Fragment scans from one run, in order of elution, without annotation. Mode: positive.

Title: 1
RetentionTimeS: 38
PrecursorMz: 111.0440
msms:
- {peak_mz: 111.0455, i: 100}
- {peak_mz: 97.0103, i: 12}
- {peak_mz: 98.0058, i: 10}
- {peak_mz: 87.0032, i: 10}
- {peak_mz: 107.0100, i: 8}

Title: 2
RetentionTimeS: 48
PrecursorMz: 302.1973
msms:
- {peak_mz: 302.1995, i: 100}
- {peak_mz: 102.0890, i: 16}
- {peak_mz: 123.1195, i: 8}
- {peak_mz: 255.0705, i: 7}
- {peak_mz: 216.0778, i: 5}
- {peak_mz: 245.1265, i: 5}
- {peak_mz: 268.7809, i: 5}
- {peak_mz: 99.0421, i: 5}
- {peak_mz: 257.9988, i: 4}
- {peak_mz: 157.0877, i: 4}
- {peak_mz: 211.0689, i: 4}
- {peak_mz: 211.0972, i: 4}
- {peak_mz: 226.9674, i: 4}
- {peak_mz: 97.0290, i: 4}

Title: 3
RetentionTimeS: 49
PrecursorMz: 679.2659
msms:
- {peak_mz: 365.1372, i: 100}
- {peak_mz: 337.1082, i: 67}
- {peak_mz: 366.1354, i: 16}
- {peak_mz: 338.1116, i: 7}
- {peak_mz: 469.9427, i: 4}
- {peak_mz: 310.9983, i: 4}
- {peak_mz: 507.3273, i: 4}
- {peak_mz: 232.9831, i: 4}
- {peak_mz: 481.1222, i: 4}
- {peak_mz: 475.9882, i: 3}
- {peak_mz: 605.0234, i: 3}
- {peak_mz: 163.0775, i: 3}
- {peak_mz: 363.1655, i: 3}
- {peak_mz: 337.8046, i: 3}

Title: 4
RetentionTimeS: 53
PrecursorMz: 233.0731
msms:
- {peak_mz: 233.0762, i: 100}
- {peak_mz: 105.0330, i: 26}
- {peak_mz: 215.0227, i: 13}
- {peak_mz: 218.0672, i: 9}
- {peak_mz: 181.0942, i: 7}
- {peak_mz: 163.0692, i: 6}
- {peak_mz: 196.9903, i: 6}
- {peak_mz: 207.1786, i: 5}
- {peak_mz: 158.9998, i: 5}
- {peak_mz: 200.9316, i: 5}
- {peak_mz: 149.0334, i: 5}
- {peak_mz: 133.0302, i: 4}
- {peak_mz: 194.9646, i: 4}
- {peak_mz: 231.0772, i: 4}

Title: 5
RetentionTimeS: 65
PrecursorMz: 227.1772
msms:
- {peak_mz: 114.0911, i: 100}
- {peak_mz: 115.0924, i: 16}
- {peak_mz: 105.0359, i: 15}
- {peak_mz: 195.0103, i: 9}
- {peak_mz: 204.9625, i: 9}
- {peak_mz: 203.9375, i: 9}
- {peak_mz: 121.0681, i: 8}
- {peak_mz: 128.9533, i: 8}
- {peak_mz: 136.9703, i: 8}
- {peak_mz: 110.1078, i: 7}
- {peak_mz: 176.1279, i: 7}
- {peak_mz: 212.9897, i: 7}
- {peak_mz: 114.9723, i: 6}
- {peak_mz: 149.0576, i: 6}

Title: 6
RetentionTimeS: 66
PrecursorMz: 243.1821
msms:
- {peak_mz: 243.1847, i: 100}
- {peak_mz: 193.1393, i: 18}
- {peak_mz: 227.9413, i: 12}
- {peak_mz: 81.0696, i: 11}
- {peak_mz: 149.0594, i: 10}
- {peak_mz: 105.0710, i: 10}
- {peak_mz: 211.9704, i: 9}
- {peak_mz: 210.1556, i: 9}
- {peak_mz: 85.0253, i: 9}
- {peak_mz: 194.1454, i: 8}
- {peak_mz: 221.0689, i: 8}
- {peak_mz: 227.0599, i: 8}
- {peak_mz: 162.0681, i: 7}
- {peak_mz: 102.0895, i: 7}

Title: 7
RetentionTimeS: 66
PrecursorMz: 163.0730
msms:
- {peak_mz: 105.0307, i: 100}
- {peak_mz: 116.9780, i: 31}
- {peak_mz: 127.0567, i: 27}
- {peak_mz: 128.0399, i: 26}
- {peak_mz: 83.0834, i: 25}
- {peak_mz: 137.0483, i: 20}
- {peak_mz: 118.9590, i: 20}
- {peak_mz: 80.9457, i: 18}

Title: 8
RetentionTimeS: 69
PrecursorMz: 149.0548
msms:
- {peak_mz: 105.0339, i: 100}
- {peak_mz: 77.0383, i: 13}
- {peak_mz: 84.9574, i: 10}
- {peak_mz: 126.0439, i: 10}
- {peak_mz: 98.9586, i: 9}
- {peak_mz: 122.0157, i: 9}
- {peak_mz: 91.0531, i: 8}
- {peak_mz: 97.9761, i: 8}
- {peak_mz: 133.9653, i: 8}
- {peak_mz: 77.0248, i: 7}

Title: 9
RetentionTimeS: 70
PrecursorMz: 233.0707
msms:
- {peak_mz: 105.0356, i: 100}
- {peak_mz: 215.0173, i: 51}
- {peak_mz: 210.9262, i: 43}
- {peak_mz: 215.9555, i: 41}
- {peak_mz: 209.0668, i: 40}
- {peak_mz: 178.9965, i: 35}
- {peak_mz: 158.9272, i: 33}
- {peak_mz: 221.0749, i: 32}
- {peak_mz: 133.1081, i: 30}
- {peak_mz: 211.9757, i: 27}
- {peak_mz: 141.0267, i: 26}
- {peak_mz: 164.9836, i: 26}
- {peak_mz: 106.0404, i: 23}
- {peak_mz: 217.1069, i: 23}

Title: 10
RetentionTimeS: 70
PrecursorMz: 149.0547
msms:
- {peak_mz: 105.0331, i: 100}
- {peak_mz: 106.0379, i: 12}
- {peak_mz: 95.0482, i: 9}
- {peak_mz: 137.9680, i: 9}
- {peak_mz: 128.0215, i: 7}

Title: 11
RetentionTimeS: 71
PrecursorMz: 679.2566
msms:
- {peak_mz: 365.1372, i: 100}
- {peak_mz: 337.1036, i: 44}
- {peak_mz: 366.1403, i: 27}
- {peak_mz: 338.1111, i: 25}
- {peak_mz: 455.4505, i: 7}
- {peak_mz: 367.1492, i: 7}
- {peak_mz: 657.9100, i: 7}
- {peak_mz: 360.4312, i: 6}
- {peak_mz: 365.9248, i: 6}
- {peak_mz: 247.1396, i: 6}
- {peak_mz: 324.6977, i: 5}
- {peak_mz: 451.9777, i: 5}
- {peak_mz: 106.0404, i: 5}
- {peak_mz: 417.2190, i: 5}

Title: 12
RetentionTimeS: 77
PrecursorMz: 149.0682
msms:
- {peak_mz: 105.0337, i: 100}
- {peak_mz: 78.9977, i: 15}
- {peak_mz: 77.0378, i: 13}
- {peak_mz: 113.9615, i: 13}
- {peak_mz: 122.0534, i: 9}
- {peak_mz: 103.0558, i: 9}

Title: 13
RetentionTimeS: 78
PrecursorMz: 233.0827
msms:
- {peak_mz: 233.0789, i: 100}
- {peak_mz: 209.9714, i: 13}
- {peak_mz: 105.0363, i: 13}
- {peak_mz: 210.9350, i: 10}
- {peak_mz: 197.0265, i: 9}
- {peak_mz: 215.0227, i: 9}
- {peak_mz: 173.0772, i: 9}
- {peak_mz: 180.9825, i: 9}
- {peak_mz: 160.9888, i: 7}
- {peak_mz: 163.0789, i: 7}
- {peak_mz: 192.9148, i: 7}
- {peak_mz: 81.0678, i: 6}
- {peak_mz: 229.9684, i: 6}
- {peak_mz: 217.1037, i: 5}

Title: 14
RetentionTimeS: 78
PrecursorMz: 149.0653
msms:
- {peak_mz: 105.0341, i: 100}
- {peak_mz: 106.0384, i: 22}
- {peak_mz: 126.0369, i: 11}
- {peak_mz: 140.0377, i: 11}
- {peak_mz: 144.0524, i: 11}
- {peak_mz: 84.9636, i: 7}
- {peak_mz: 132.0013, i: 7}

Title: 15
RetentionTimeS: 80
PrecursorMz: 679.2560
msms:
- {peak_mz: 365.1357, i: 100}
- {peak_mz: 337.1043, i: 60}
- {peak_mz: 366.1372, i: 20}
- {peak_mz: 367.1422, i: 9}
- {peak_mz: 382.2867, i: 7}
- {peak_mz: 338.0985, i: 7}
- {peak_mz: 610.8752, i: 6}
- {peak_mz: 366.1983, i: 6}
- {peak_mz: 227.1176, i: 6}
- {peak_mz: 601.9065, i: 6}
- {peak_mz: 335.9557, i: 5}
- {peak_mz: 368.3532, i: 5}
- {peak_mz: 471.8445, i: 5}
- {peak_mz: 554.8602, i: 5}

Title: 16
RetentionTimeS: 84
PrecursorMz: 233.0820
msms:
- {peak_mz: 233.0784, i: 100}
- {peak_mz: 209.0640, i: 18}
- {peak_mz: 197.0136, i: 17}
- {peak_mz: 215.0274, i: 14}
- {peak_mz: 105.0469, i: 7}
- {peak_mz: 105.0348, i: 7}
- {peak_mz: 214.0655, i: 7}
- {peak_mz: 77.0321, i: 6}
- {peak_mz: 170.0049, i: 6}
- {peak_mz: 137.0841, i: 6}
- {peak_mz: 99.0401, i: 5}
- {peak_mz: 199.0918, i: 5}
- {peak_mz: 185.0495, i: 5}
- {peak_mz: 196.0880, i: 4}

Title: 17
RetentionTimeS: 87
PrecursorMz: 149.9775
msms:
- {peak_mz: 149.9772, i: 100}
- {peak_mz: 105.0339, i: 66}
- {peak_mz: 106.0373, i: 24}
- {peak_mz: 134.9535, i: 12}
- {peak_mz: 122.0177, i: 11}
- {peak_mz: 119.0380, i: 9}
- {peak_mz: 107.0705, i: 6}
- {peak_mz: 115.0087, i: 5}
- {peak_mz: 96.0471, i: 5}
- {peak_mz: 104.0078, i: 5}
- {peak_mz: 86.9650, i: 5}
- {peak_mz: 106.8852, i: 4}
- {peak_mz: 143.0376, i: 4}
- {peak_mz: 104.9540, i: 4}

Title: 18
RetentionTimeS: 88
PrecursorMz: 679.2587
msms:
- {peak_mz: 365.1353, i: 100}
- {peak_mz: 337.1021, i: 44}
- {peak_mz: 338.1062, i: 27}
- {peak_mz: 366.1385, i: 17}
- {peak_mz: 606.1194, i: 8}
- {peak_mz: 472.6637, i: 5}
- {peak_mz: 598.0016, i: 5}
- {peak_mz: 123.0473, i: 4}
- {peak_mz: 365.0868, i: 4}
- {peak_mz: 252.0521, i: 4}
- {peak_mz: 162.8308, i: 4}
- {peak_mz: 466.7010, i: 4}
- {peak_mz: 477.9892, i: 4}
- {peak_mz: 541.5038, i: 4}

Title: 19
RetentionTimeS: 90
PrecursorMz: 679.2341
msms:
- {peak_mz: 365.1368, i: 100}
- {peak_mz: 337.1033, i: 40}
- {peak_mz: 366.1369, i: 22}
- {peak_mz: 338.1091, i: 14}
- {peak_mz: 331.0076, i: 4}
- {peak_mz: 435.4555, i: 4}
- {peak_mz: 257.0774, i: 4}
- {peak_mz: 365.0813, i: 4}
- {peak_mz: 624.4140, i: 4}
- {peak_mz: 536.3872, i: 4}
- {peak_mz: 339.1070, i: 4}
- {peak_mz: 290.9424, i: 4}
- {peak_mz: 334.9690, i: 4}
- {peak_mz: 338.3966, i: 4}

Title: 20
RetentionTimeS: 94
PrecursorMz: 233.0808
msms:
- {peak_mz: 197.0134, i: 100}
- {peak_mz: 105.0316, i: 90}
- {peak_mz: 209.0777, i: 44}
- {peak_mz: 218.9751, i: 38}
- {peak_mz: 210.1817, i: 36}
- {peak_mz: 188.0189, i: 35}
- {peak_mz: 159.1221, i: 33}
- {peak_mz: 95.0463, i: 31}
- {peak_mz: 215.0270, i: 30}
- {peak_mz: 158.1124, i: 27}
- {peak_mz: 146.9745, i: 26}
- {peak_mz: 172.0142, i: 26}
- {peak_mz: 175.0302, i: 26}
- {peak_mz: 192.0308, i: 26}

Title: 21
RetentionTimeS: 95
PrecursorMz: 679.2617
msms:
- {peak_mz: 365.1364, i: 100}
- {peak_mz: 337.1031, i: 54}
- {peak_mz: 366.1385, i: 38}
- {peak_mz: 338.1070, i: 12}
- {peak_mz: 249.7754, i: 6}
- {peak_mz: 337.0602, i: 6}
- {peak_mz: 269.9244, i: 5}
- {peak_mz: 541.0499, i: 5}
- {peak_mz: 295.0380, i: 5}
- {peak_mz: 339.1062, i: 5}
- {peak_mz: 507.5680, i: 5}
- {peak_mz: 530.5298, i: 4}
- {peak_mz: 149.0594, i: 4}
- {peak_mz: 652.5585, i: 4}

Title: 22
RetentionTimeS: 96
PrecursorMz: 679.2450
msms:
- {peak_mz: 365.1358, i: 100}
- {peak_mz: 337.1033, i: 74}
- {peak_mz: 338.1116, i: 19}
- {peak_mz: 366.1437, i: 9}
- {peak_mz: 367.1549, i: 5}
- {peak_mz: 390.0549, i: 5}
- {peak_mz: 446.9063, i: 5}
- {peak_mz: 339.1125, i: 4}
- {peak_mz: 469.0673, i: 4}
- {peak_mz: 488.0848, i: 4}
- {peak_mz: 532.5690, i: 4}
- {peak_mz: 422.8030, i: 4}
- {peak_mz: 552.0315, i: 4}
- {peak_mz: 659.1957, i: 4}

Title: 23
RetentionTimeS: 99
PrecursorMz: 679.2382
msms:
- {peak_mz: 365.1355, i: 100}
- {peak_mz: 337.1053, i: 50}
- {peak_mz: 366.1404, i: 22}
- {peak_mz: 338.1125, i: 15}
- {peak_mz: 339.1206, i: 4}
- {peak_mz: 453.0731, i: 4}
- {peak_mz: 515.4692, i: 4}
- {peak_mz: 375.0563, i: 4}
- {peak_mz: 521.1463, i: 4}
- {peak_mz: 389.2830, i: 4}
- {peak_mz: 273.0219, i: 3}
- {peak_mz: 414.4284, i: 3}
- {peak_mz: 321.1119, i: 3}
- {peak_mz: 352.1216, i: 3}

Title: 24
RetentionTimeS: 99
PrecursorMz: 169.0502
msms:
- {peak_mz: 169.0510, i: 100}
- {peak_mz: 141.0564, i: 25}
- {peak_mz: 109.0262, i: 19}
- {peak_mz: 126.0319, i: 15}
- {peak_mz: 99.0449, i: 7}
- {peak_mz: 141.0363, i: 6}
- {peak_mz: 113.0560, i: 6}
- {peak_mz: 145.0519, i: 5}
- {peak_mz: 121.0212, i: 5}
- {peak_mz: 150.9840, i: 5}
- {peak_mz: 111.0434, i: 4}
- {peak_mz: 128.0204, i: 4}
- {peak_mz: 85.0306, i: 4}
- {peak_mz: 139.0429, i: 4}

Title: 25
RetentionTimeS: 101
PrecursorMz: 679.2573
msms:
- {peak_mz: 365.1360, i: 100}
- {peak_mz: 337.1040, i: 50}
- {peak_mz: 366.1341, i: 29}
- {peak_mz: 338.1104, i: 10}
- {peak_mz: 365.0828, i: 6}
- {peak_mz: 492.1495, i: 5}
- {peak_mz: 238.9864, i: 4}
- {peak_mz: 600.3381, i: 4}
- {peak_mz: 105.0352, i: 4}
- {peak_mz: 149.0597, i: 4}
- {peak_mz: 406.1656, i: 3}
- {peak_mz: 197.0098, i: 3}
- {peak_mz: 469.9635, i: 3}
- {peak_mz: 659.2597, i: 3}

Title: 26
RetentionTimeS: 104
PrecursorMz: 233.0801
msms:
- {peak_mz: 233.0769, i: 100}
- {peak_mz: 179.0025, i: 13}
- {peak_mz: 220.0576, i: 9}
- {peak_mz: 192.0688, i: 8}
- {peak_mz: 173.0829, i: 7}
- {peak_mz: 197.0048, i: 7}
- {peak_mz: 105.0311, i: 6}
- {peak_mz: 180.1097, i: 6}
- {peak_mz: 209.0630, i: 6}
- {peak_mz: 147.0429, i: 5}
- {peak_mz: 218.0733, i: 5}
- {peak_mz: 160.9944, i: 4}

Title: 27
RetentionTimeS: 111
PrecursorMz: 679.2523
msms:
- {peak_mz: 365.1358, i: 100}
- {peak_mz: 337.1081, i: 60}
- {peak_mz: 366.1465, i: 17}
- {peak_mz: 338.1045, i: 16}
- {peak_mz: 367.1360, i: 6}
- {peak_mz: 326.9611, i: 5}
- {peak_mz: 493.9803, i: 5}
- {peak_mz: 191.9576, i: 5}
- {peak_mz: 408.4976, i: 5}
- {peak_mz: 648.8934, i: 5}
- {peak_mz: 459.8260, i: 4}
- {peak_mz: 545.5347, i: 4}
- {peak_mz: 195.0663, i: 4}
- {peak_mz: 300.0492, i: 4}

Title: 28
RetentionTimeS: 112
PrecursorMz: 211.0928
msms:
- {peak_mz: 149.0594, i: 100}
- {peak_mz: 105.0331, i: 60}
- {peak_mz: 211.0904, i: 58}
- {peak_mz: 164.9702, i: 13}
- {peak_mz: 150.0643, i: 12}
- {peak_mz: 173.0229, i: 10}
- {peak_mz: 77.0409, i: 10}
- {peak_mz: 208.0501, i: 9}
- {peak_mz: 199.0835, i: 9}
- {peak_mz: 179.0485, i: 8}
- {peak_mz: 193.1482, i: 8}
- {peak_mz: 117.0873, i: 7}
- {peak_mz: 195.1232, i: 7}
- {peak_mz: 106.0364, i: 7}

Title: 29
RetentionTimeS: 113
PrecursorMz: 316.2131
msms:
- {peak_mz: 149.0594, i: 100}
- {peak_mz: 316.2113, i: 21}
- {peak_mz: 150.0634, i: 12}
- {peak_mz: 105.0330, i: 10}
- {peak_mz: 102.0912, i: 9}
- {peak_mz: 123.1168, i: 5}

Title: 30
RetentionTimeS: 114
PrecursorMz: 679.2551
msms:
- {peak_mz: 365.1368, i: 100}
- {peak_mz: 337.1049, i: 82}
- {peak_mz: 366.1489, i: 21}
- {peak_mz: 338.1046, i: 13}
- {peak_mz: 337.0505, i: 7}
- {peak_mz: 163.0769, i: 6}
- {peak_mz: 346.8946, i: 5}
- {peak_mz: 286.2162, i: 5}
- {peak_mz: 467.4574, i: 5}
- {peak_mz: 555.4645, i: 4}
- {peak_mz: 149.0607, i: 4}
- {peak_mz: 284.0394, i: 4}
- {peak_mz: 322.9105, i: 4}
- {peak_mz: 409.0877, i: 4}

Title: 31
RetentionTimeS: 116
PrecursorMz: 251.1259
msms:
- {peak_mz: 251.1279, i: 100}
- {peak_mz: 206.1233, i: 11}
- {peak_mz: 184.1346, i: 8}
- {peak_mz: 198.9614, i: 6}
- {peak_mz: 81.0725, i: 6}
- {peak_mz: 139.0249, i: 5}
- {peak_mz: 229.0731, i: 5}
- {peak_mz: 123.1197, i: 5}
- {peak_mz: 217.0767, i: 5}
- {peak_mz: 244.9402, i: 5}
- {peak_mz: 132.0552, i: 4}
- {peak_mz: 191.0766, i: 4}
- {peak_mz: 215.0308, i: 4}
- {peak_mz: 185.9250, i: 4}

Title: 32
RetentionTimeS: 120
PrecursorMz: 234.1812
msms:
- {peak_mz: 193.1366, i: 100}
- {peak_mz: 234.1797, i: 36}
- {peak_mz: 202.1121, i: 31}
- {peak_mz: 222.0555, i: 25}
- {peak_mz: 139.0084, i: 20}
- {peak_mz: 163.0272, i: 19}
- {peak_mz: 189.0199, i: 19}
- {peak_mz: 211.9386, i: 19}
- {peak_mz: 215.0231, i: 18}
- {peak_mz: 225.0306, i: 18}
- {peak_mz: 83.0475, i: 17}
- {peak_mz: 209.0275, i: 17}
- {peak_mz: 203.0805, i: 16}
- {peak_mz: 123.1153, i: 15}

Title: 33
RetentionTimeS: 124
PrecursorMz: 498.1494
msms:
- {peak_mz: 185.0814, i: 100}
- {peak_mz: 498.1485, i: 46}
- {peak_mz: 209.0829, i: 26}
- {peak_mz: 133.0487, i: 22}
- {peak_mz: 281.0998, i: 21}
- {peak_mz: 194.0517, i: 17}
- {peak_mz: 227.0943, i: 14}
- {peak_mz: 170.0594, i: 14}
- {peak_mz: 210.0825, i: 14}
- {peak_mz: 153.0527, i: 13}
- {peak_mz: 186.0836, i: 12}
- {peak_mz: 203.0322, i: 9}
- {peak_mz: 153.0153, i: 8}
- {peak_mz: 187.0873, i: 8}

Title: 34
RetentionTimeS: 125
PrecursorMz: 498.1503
msms:
- {peak_mz: 185.0802, i: 100}
- {peak_mz: 301.0944, i: 61}
- {peak_mz: 133.0508, i: 40}
- {peak_mz: 186.0793, i: 39}
- {peak_mz: 446.6695, i: 38}
- {peak_mz: 167.0994, i: 37}
- {peak_mz: 416.1185, i: 32}
- {peak_mz: 160.9927, i: 28}
- {peak_mz: 207.0480, i: 28}
- {peak_mz: 399.9962, i: 27}
- {peak_mz: 115.0260, i: 26}
- {peak_mz: 167.0736, i: 26}
- {peak_mz: 410.7269, i: 24}
- {peak_mz: 418.1971, i: 24}

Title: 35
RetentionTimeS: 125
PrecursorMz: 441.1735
msms:
- {peak_mz: 441.1734, i: 100}
- {peak_mz: 417.0083, i: 15}
- {peak_mz: 173.0622, i: 12}
- {peak_mz: 231.8086, i: 11}
- {peak_mz: 325.0883, i: 11}
- {peak_mz: 438.6682, i: 11}
- {peak_mz: 197.0146, i: 11}
- {peak_mz: 393.0291, i: 11}
- {peak_mz: 299.1116, i: 10}
- {peak_mz: 229.0725, i: 9}
- {peak_mz: 247.0933, i: 9}
- {peak_mz: 422.1071, i: 9}
- {peak_mz: 233.0380, i: 9}
- {peak_mz: 365.1174, i: 9}

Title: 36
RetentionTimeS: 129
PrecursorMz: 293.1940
msms:
- {peak_mz: 293.1917, i: 100}
- {peak_mz: 202.1052, i: 66}
- {peak_mz: 193.1408, i: 52}
- {peak_mz: 145.0475, i: 20}
- {peak_mz: 102.0905, i: 17}
- {peak_mz: 123.1200, i: 16}
- {peak_mz: 194.1216, i: 15}
- {peak_mz: 291.0899, i: 12}
- {peak_mz: 234.1829, i: 11}
- {peak_mz: 162.0745, i: 11}
- {peak_mz: 193.0907, i: 10}
- {peak_mz: 276.0859, i: 10}
- {peak_mz: 277.0560, i: 10}
- {peak_mz: 201.0396, i: 10}

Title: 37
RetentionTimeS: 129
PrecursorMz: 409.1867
msms:
- {peak_mz: 409.1908, i: 100}
- {peak_mz: 391.1978, i: 24}
- {peak_mz: 149.0639, i: 15}
- {peak_mz: 384.0547, i: 13}
- {peak_mz: 252.0550, i: 10}
- {peak_mz: 285.1050, i: 10}
- {peak_mz: 166.0588, i: 9}
- {peak_mz: 314.8589, i: 9}
- {peak_mz: 326.0853, i: 8}
- {peak_mz: 407.1797, i: 8}
- {peak_mz: 205.0688, i: 8}
- {peak_mz: 368.0255, i: 8}
- {peak_mz: 181.0997, i: 8}
- {peak_mz: 105.0336, i: 7}

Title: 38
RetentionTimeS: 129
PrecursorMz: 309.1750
msms:
- {peak_mz: 309.1758, i: 100}
- {peak_mz: 300.1707, i: 6}
- {peak_mz: 237.0951, i: 5}
- {peak_mz: 219.0652, i: 4}
- {peak_mz: 147.1247, i: 4}
- {peak_mz: 297.1126, i: 4}
- {peak_mz: 307.1223, i: 4}
- {peak_mz: 242.0938, i: 4}
- {peak_mz: 107.0440, i: 4}
- {peak_mz: 255.1011, i: 3}
- {peak_mz: 112.0825, i: 3}
- {peak_mz: 199.0773, i: 3}
- {peak_mz: 281.8988, i: 3}
- {peak_mz: 137.0639, i: 3}

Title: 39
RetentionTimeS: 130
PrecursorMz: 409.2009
msms:
- {peak_mz: 409.2068, i: 100}
- {peak_mz: 278.1596, i: 35}
- {peak_mz: 391.1944, i: 33}
- {peak_mz: 392.1980, i: 13}
- {peak_mz: 334.0853, i: 12}
- {peak_mz: 132.9955, i: 11}
- {peak_mz: 390.4050, i: 11}
- {peak_mz: 197.1115, i: 11}
- {peak_mz: 197.0855, i: 10}
- {peak_mz: 163.0838, i: 10}
- {peak_mz: 217.0057, i: 10}
- {peak_mz: 106.0354, i: 10}
- {peak_mz: 204.0597, i: 10}
- {peak_mz: 254.0445, i: 10}

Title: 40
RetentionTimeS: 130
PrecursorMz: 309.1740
msms:
- {peak_mz: 309.1747, i: 100}
- {peak_mz: 147.1296, i: 11}
- {peak_mz: 297.1174, i: 9}
- {peak_mz: 251.0926, i: 9}
- {peak_mz: 217.9508, i: 7}
- {peak_mz: 129.1145, i: 6}
- {peak_mz: 113.0721, i: 6}
- {peak_mz: 244.9603, i: 5}
- {peak_mz: 161.8050, i: 5}
- {peak_mz: 233.0837, i: 5}
- {peak_mz: 300.0145, i: 5}
- {peak_mz: 163.0354, i: 5}
- {peak_mz: 207.9891, i: 5}
- {peak_mz: 177.0544, i: 5}

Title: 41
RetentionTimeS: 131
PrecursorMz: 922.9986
msms:
- {peak_mz: 789.9888, i: 100}
- {peak_mz: 677.9762, i: 73}
- {peak_mz: 247.9352, i: 37}
- {peak_mz: 565.9609, i: 36}
- {peak_mz: 321.9306, i: 29}
- {peak_mz: 790.9896, i: 26}
- {peak_mz: 245.9392, i: 19}
- {peak_mz: 657.9744, i: 16}
- {peak_mz: 433.9414, i: 16}
- {peak_mz: 453.9501, i: 15}
- {peak_mz: 454.9371, i: 14}
- {peak_mz: 451.9553, i: 13}
- {peak_mz: 236.9620, i: 12}
- {peak_mz: 545.9594, i: 12}

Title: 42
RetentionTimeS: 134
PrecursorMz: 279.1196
msms:
- {peak_mz: 279.1197, i: 100}
- {peak_mz: 85.0671, i: 12}
- {peak_mz: 261.0450, i: 12}
- {peak_mz: 192.9823, i: 11}
- {peak_mz: 149.0977, i: 9}
- {peak_mz: 116.0716, i: 8}
- {peak_mz: 181.0824, i: 8}
- {peak_mz: 262.1433, i: 7}
- {peak_mz: 215.0174, i: 7}
- {peak_mz: 219.0545, i: 7}
- {peak_mz: 237.0408, i: 7}
- {peak_mz: 241.0127, i: 7}
- {peak_mz: 79.0511, i: 7}
- {peak_mz: 256.8368, i: 7}

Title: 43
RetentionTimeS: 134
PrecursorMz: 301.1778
msms:
- {peak_mz: 301.1779, i: 100}
- {peak_mz: 297.1094, i: 10}
- {peak_mz: 113.0717, i: 6}
- {peak_mz: 195.0782, i: 5}
- {peak_mz: 292.1758, i: 5}
- {peak_mz: 112.0876, i: 4}
- {peak_mz: 237.0965, i: 4}
- {peak_mz: 193.1384, i: 4}
- {peak_mz: 147.1225, i: 4}
- {peak_mz: 219.0650, i: 4}
- {peak_mz: 187.1253, i: 4}
- {peak_mz: 272.1605, i: 4}
- {peak_mz: 263.1361, i: 3}
- {peak_mz: 190.9585, i: 3}

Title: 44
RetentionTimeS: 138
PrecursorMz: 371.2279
msms:
- {peak_mz: 133.0845, i: 100}
- {peak_mz: 371.2299, i: 85}
- {peak_mz: 177.1135, i: 40}
- {peak_mz: 89.0560, i: 15}
- {peak_mz: 260.1229, i: 13}
- {peak_mz: 277.0550, i: 12}
- {peak_mz: 131.1336, i: 12}
- {peak_mz: 243.0279, i: 12}
- {peak_mz: 326.0644, i: 12}
- {peak_mz: 322.8714, i: 11}
- {peak_mz: 155.0791, i: 11}
- {peak_mz: 312.0209, i: 10}
- {peak_mz: 170.0459, i: 10}
- {peak_mz: 299.1216, i: 10}

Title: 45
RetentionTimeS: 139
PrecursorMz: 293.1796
msms:
- {peak_mz: 293.1798, i: 100}
- {peak_mz: 131.1302, i: 10}
- {peak_mz: 114.1027, i: 9}
- {peak_mz: 255.1016, i: 5}
- {peak_mz: 107.0514, i: 5}
- {peak_mz: 214.1203, i: 4}
- {peak_mz: 219.0662, i: 3}
- {peak_mz: 264.1541, i: 3}
- {peak_mz: 223.0755, i: 2}
- {peak_mz: 177.0533, i: 2}
- {peak_mz: 195.0805, i: 2}
- {peak_mz: 198.1076, i: 2}
- {peak_mz: 284.1736, i: 2}
- {peak_mz: 184.1103, i: 2}

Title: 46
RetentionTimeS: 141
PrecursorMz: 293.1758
msms:
- {peak_mz: 293.1799, i: 100}
- {peak_mz: 107.0485, i: 18}
- {peak_mz: 149.0569, i: 9}
- {peak_mz: 131.1262, i: 8}
- {peak_mz: 115.0835, i: 7}
- {peak_mz: 255.1012, i: 6}
- {peak_mz: 115.1068, i: 6}
- {peak_mz: 173.1379, i: 6}
- {peak_mz: 256.1011, i: 5}
- {peak_mz: 290.1477, i: 5}
- {peak_mz: 131.0489, i: 5}
- {peak_mz: 137.0591, i: 5}
- {peak_mz: 264.1556, i: 5}
- {peak_mz: 274.1505, i: 4}

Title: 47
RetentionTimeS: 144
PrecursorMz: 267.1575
msms:
- {peak_mz: 267.1560, i: 100}
- {peak_mz: 209.1146, i: 13}
- {peak_mz: 170.0607, i: 9}
- {peak_mz: 125.0617, i: 9}
- {peak_mz: 132.0663, i: 9}
- {peak_mz: 197.0123, i: 8}
- {peak_mz: 129.0678, i: 8}
- {peak_mz: 105.0347, i: 7}
- {peak_mz: 139.9997, i: 7}
- {peak_mz: 265.1454, i: 7}
- {peak_mz: 144.0914, i: 7}
- {peak_mz: 207.0570, i: 7}
- {peak_mz: 135.1145, i: 7}
- {peak_mz: 165.0748, i: 7}

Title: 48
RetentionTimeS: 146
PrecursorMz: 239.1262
msms:
- {peak_mz: 135.0443, i: 100}
- {peak_mz: 198.0225, i: 80}
- {peak_mz: 216.0373, i: 78}
- {peak_mz: 133.0494, i: 76}
- {peak_mz: 139.0586, i: 73}
- {peak_mz: 210.0764, i: 71}
- {peak_mz: 155.9833, i: 68}
- {peak_mz: 165.0619, i: 68}
- {peak_mz: 121.1041, i: 63}
- {peak_mz: 122.0812, i: 61}
- {peak_mz: 207.0997, i: 56}
- {peak_mz: 210.1025, i: 56}
- {peak_mz: 108.0872, i: 54}
- {peak_mz: 125.0221, i: 54}

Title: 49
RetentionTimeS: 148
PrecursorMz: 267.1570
msms:
- {peak_mz: 267.1601, i: 100}
- {peak_mz: 246.0439, i: 11}
- {peak_mz: 219.0884, i: 10}
- {peak_mz: 230.9229, i: 9}
- {peak_mz: 251.2030, i: 9}
- {peak_mz: 124.0789, i: 9}
- {peak_mz: 143.0941, i: 9}
- {peak_mz: 187.1506, i: 9}
- {peak_mz: 175.0410, i: 8}
- {peak_mz: 149.0618, i: 8}
- {peak_mz: 249.0957, i: 8}
- {peak_mz: 249.1436, i: 8}
- {peak_mz: 97.1038, i: 8}
- {peak_mz: 105.0306, i: 8}

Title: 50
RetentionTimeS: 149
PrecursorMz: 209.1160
msms:
- {peak_mz: 209.1178, i: 100}
- {peak_mz: 149.1352, i: 12}
- {peak_mz: 163.0294, i: 12}
- {peak_mz: 170.9734, i: 12}
- {peak_mz: 153.0646, i: 12}
- {peak_mz: 157.0702, i: 12}
- {peak_mz: 201.0824, i: 11}
- {peak_mz: 149.0596, i: 11}
- {peak_mz: 181.1365, i: 10}
- {peak_mz: 117.0567, i: 10}
- {peak_mz: 120.0772, i: 10}
- {peak_mz: 80.9929, i: 10}
- {peak_mz: 151.1098, i: 10}
- {peak_mz: 204.1424, i: 10}

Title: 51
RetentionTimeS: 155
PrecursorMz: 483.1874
msms:
- {peak_mz: 481.2646, i: 100}
- {peak_mz: 207.1006, i: 31}
- {peak_mz: 303.1208, i: 24}
- {peak_mz: 219.0980, i: 17}
- {peak_mz: 205.0839, i: 15}
- {peak_mz: 283.1449, i: 15}
- {peak_mz: 480.2478, i: 15}
- {peak_mz: 190.0644, i: 12}
- {peak_mz: 173.0605, i: 12}
- {peak_mz: 324.1060, i: 12}
- {peak_mz: 241.0712, i: 11}
- {peak_mz: 103.0353, i: 10}
- {peak_mz: 175.0656, i: 10}
- {peak_mz: 75.0482, i: 10}

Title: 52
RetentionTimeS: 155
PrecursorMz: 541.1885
msms:
- {peak_mz: 541.1920, i: 100}
- {peak_mz: 337.1085, i: 25}
- {peak_mz: 181.0482, i: 18}
- {peak_mz: 523.2570, i: 15}
- {peak_mz: 329.0926, i: 14}
- {peak_mz: 338.1139, i: 14}
- {peak_mz: 379.1397, i: 11}
- {peak_mz: 408.9638, i: 11}
- {peak_mz: 163.0794, i: 10}
- {peak_mz: 250.0999, i: 9}
- {peak_mz: 442.4846, i: 9}
- {peak_mz: 205.0501, i: 9}
- {peak_mz: 300.6952, i: 8}
- {peak_mz: 483.7628, i: 8}

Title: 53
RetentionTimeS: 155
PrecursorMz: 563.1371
msms:
- {peak_mz: 563.1403, i: 100}
- {peak_mz: 337.1065, i: 42}
- {peak_mz: 251.1223, i: 35}
- {peak_mz: 365.0726, i: 17}
- {peak_mz: 365.1402, i: 16}
- {peak_mz: 270.1371, i: 15}
- {peak_mz: 381.0916, i: 15}
- {peak_mz: 181.0468, i: 14}
- {peak_mz: 214.0256, i: 12}
- {peak_mz: 254.9176, i: 12}
- {peak_mz: 388.1326, i: 12}
- {peak_mz: 304.6970, i: 11}
- {peak_mz: 221.0417, i: 10}
- {peak_mz: 351.1159, i: 10}

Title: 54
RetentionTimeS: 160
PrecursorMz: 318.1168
msms:
- {peak_mz: 150.0641, i: 100}
- {peak_mz: 149.0579, i: 36}
- {peak_mz: 151.0689, i: 15}
- {peak_mz: 153.0521, i: 13}
- {peak_mz: 318.1150, i: 12}
- {peak_mz: 207.0690, i: 11}
- {peak_mz: 281.1405, i: 10}
- {peak_mz: 267.0598, i: 10}
- {peak_mz: 85.0294, i: 8}
- {peak_mz: 215.0636, i: 8}
- {peak_mz: 258.0848, i: 8}
- {peak_mz: 269.0719, i: 8}
- {peak_mz: 279.1086, i: 7}
- {peak_mz: 287.0572, i: 7}

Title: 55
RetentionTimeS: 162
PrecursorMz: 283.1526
msms:
- {peak_mz: 283.1505, i: 100}
- {peak_mz: 123.0421, i: 93}
- {peak_mz: 181.0485, i: 52}
- {peak_mz: 124.0517, i: 27}
- {peak_mz: 270.0598, i: 23}
- {peak_mz: 80.0228, i: 22}
- {peak_mz: 98.9740, i: 19}
- {peak_mz: 237.0396, i: 17}
- {peak_mz: 251.1239, i: 16}
- {peak_mz: 215.0214, i: 16}
- {peak_mz: 225.1113, i: 15}
- {peak_mz: 165.0976, i: 13}
- {peak_mz: 201.0127, i: 12}
- {peak_mz: 265.0165, i: 12}

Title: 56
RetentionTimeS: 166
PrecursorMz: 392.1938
msms:
- {peak_mz: 260.1494, i: 100}
- {peak_mz: 392.1890, i: 58}
- {peak_mz: 189.0699, i: 11}
- {peak_mz: 172.0687, i: 10}
- {peak_mz: 261.1564, i: 10}
- {peak_mz: 193.0839, i: 8}
- {peak_mz: 174.0843, i: 5}
- {peak_mz: 267.0898, i: 5}
- {peak_mz: 301.0164, i: 5}
- {peak_mz: 188.0649, i: 5}
- {peak_mz: 200.0870, i: 5}
- {peak_mz: 149.1344, i: 4}
- {peak_mz: 171.1153, i: 4}
- {peak_mz: 307.0435, i: 4}

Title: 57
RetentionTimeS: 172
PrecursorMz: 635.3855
msms:
- {peak_mz: 635.3788, i: 100}
- {peak_mz: 133.0855, i: 48}
- {peak_mz: 89.0582, i: 42}
- {peak_mz: 321.1334, i: 29}
- {peak_mz: 177.1075, i: 26}
- {peak_mz: 337.1037, i: 19}
- {peak_mz: 503.3166, i: 16}
- {peak_mz: 325.2004, i: 15}
- {peak_mz: 577.2140, i: 14}
- {peak_mz: 221.1400, i: 14}
- {peak_mz: 323.1507, i: 14}
- {peak_mz: 397.2399, i: 14}
- {peak_mz: 131.0787, i: 11}
- {peak_mz: 336.8461, i: 11}

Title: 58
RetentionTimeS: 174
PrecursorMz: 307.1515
msms:
- {peak_mz: 307.1514, i: 100}
- {peak_mz: 305.1318, i: 14}
- {peak_mz: 230.0748, i: 11}
- {peak_mz: 243.0718, i: 9}
- {peak_mz: 243.1163, i: 9}
- {peak_mz: 137.0601, i: 8}
- {peak_mz: 111.0782, i: 8}
- {peak_mz: 105.0334, i: 6}
- {peak_mz: 271.0246, i: 6}
- {peak_mz: 99.0435, i: 6}
- {peak_mz: 281.1685, i: 6}
- {peak_mz: 188.0932, i: 6}
- {peak_mz: 235.1058, i: 5}
- {peak_mz: 97.0635, i: 5}

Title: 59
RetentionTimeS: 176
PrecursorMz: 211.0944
msms:
- {peak_mz: 211.0961, i: 100}
- {peak_mz: 149.0594, i: 33}
- {peak_mz: 105.0322, i: 7}
- {peak_mz: 150.0656, i: 6}
- {peak_mz: 107.0849, i: 5}
- {peak_mz: 123.0814, i: 4}
- {peak_mz: 196.1181, i: 4}
- {peak_mz: 201.0989, i: 3}
- {peak_mz: 204.0847, i: 3}
- {peak_mz: 201.0266, i: 3}
- {peak_mz: 122.1079, i: 2}
- {peak_mz: 113.9589, i: 2}
- {peak_mz: 179.9245, i: 2}
- {peak_mz: 171.0671, i: 2}

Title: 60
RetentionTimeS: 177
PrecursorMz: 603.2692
msms:
- {peak_mz: 415.1633, i: 100}
- {peak_mz: 263.0810, i: 49}
- {peak_mz: 245.0707, i: 36}
- {peak_mz: 416.1656, i: 27}
- {peak_mz: 227.0608, i: 24}
- {peak_mz: 181.0508, i: 6}
- {peak_mz: 307.1441, i: 6}
- {peak_mz: 209.0484, i: 6}
- {peak_mz: 433.1815, i: 6}
- {peak_mz: 246.0676, i: 6}
- {peak_mz: 365.1375, i: 4}
- {peak_mz: 415.1024, i: 4}
- {peak_mz: 121.9640, i: 4}
- {peak_mz: 264.0868, i: 4}

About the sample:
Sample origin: Homo sapiens
Instrument: maXis
Study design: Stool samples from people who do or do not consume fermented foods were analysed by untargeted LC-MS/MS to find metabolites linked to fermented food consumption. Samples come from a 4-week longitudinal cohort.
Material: feces
Data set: Danone fermentation study
Keywords: fecal, fermentation, fermented foods
